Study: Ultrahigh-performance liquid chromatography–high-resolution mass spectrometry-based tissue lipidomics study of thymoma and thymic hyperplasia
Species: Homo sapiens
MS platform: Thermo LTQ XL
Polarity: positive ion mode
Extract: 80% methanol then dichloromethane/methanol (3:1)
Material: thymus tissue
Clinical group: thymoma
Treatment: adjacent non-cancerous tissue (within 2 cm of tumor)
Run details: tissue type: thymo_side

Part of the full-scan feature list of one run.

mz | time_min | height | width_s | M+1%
794.582 | 9.20 | 3.7e3 | 7 | -
788.589 | 9.20 | 3.6e3 | 9 | -
338.322 | 9.22 | 4.7e3 | 8 | -
138.091 | 9.23 | 4.3e3 | 19 | -
384.380 | 9.25 | 3.2e3 | 11 | -
589.566 | 9.27 | 2.4e4 | 12 | 52
429.397 | 9.27 | 1.3e4 | 10 | -
787.584 | 9.27 | 9.9e3 | 21 | -
760.567 | 9.27 | 5.8e3 | 7 | -
338.323 | 9.27 | 4.2e3 | 11 | -
384.935 | 9.27 | 4.1e3 | 43 | -
429.385 | 9.27 | 3.8e3 | 11 | -
384.384 | 9.27 | 3.4e3 | 29 | -
634.623 | 9.28 | 2.1e4 | 12 | 33
198.146 | 9.28 | 1.1e4 | 22 | -
200.021 | 9.28 | 8.4e3 | 10 | -
384.368 | 9.28 | 5.6e3 | 72 | -
552.533 | 9.28 | 5.1e3 | 9 | -
902.568 | 9.28 | 3.9e3 | 11 | -
812.545 | 9.28 | 3.6e3 | 15 | -
383.399 | 9.28 | 3.6e3 | 34 | -
904.589 | 9.28 | 3.5e3 | 16 | -
270.207 | 9.28 | 3.3e3 | 18 | -
714.543 | 9.30 | 2.1e4 | 13 | 39
787.632 | 9.30 | 7.1e3 | 15 | -
684.187 | 9.30 | 6.1e3 | 13 | -
774.540 | 9.30 | 3.3e3 | 9 | -
755.568 | 9.30 | 3.3e3 | 6 | -
836.615 | 9.33 | 4.6e4 | 16 | -
688.198 | 9.33 | 1.7e4 | 12 | 28
906.953 | 9.33 | 4.2e3 | 6 | -
429.391 | 9.35 | 1.1e4 | 14 | -
787.572 | 9.35 | 6.6e3 | 7 | -
384.322 | 9.35 | 4.8e3 | 22 | -
380.316 | 9.35 | 3.8e3 | 20 | -
429.379 | 9.35 | 3.8e3 | 21 | -
712.233 | 9.37 | 9.4e3 | 14 | 62
385.360 | 9.37 | 3.8e3 | 29 | -
113.071 | 9.37 | 3.7e3 | 38 | -
721.645 | 9.37 | 3.5e3 | 36 | -
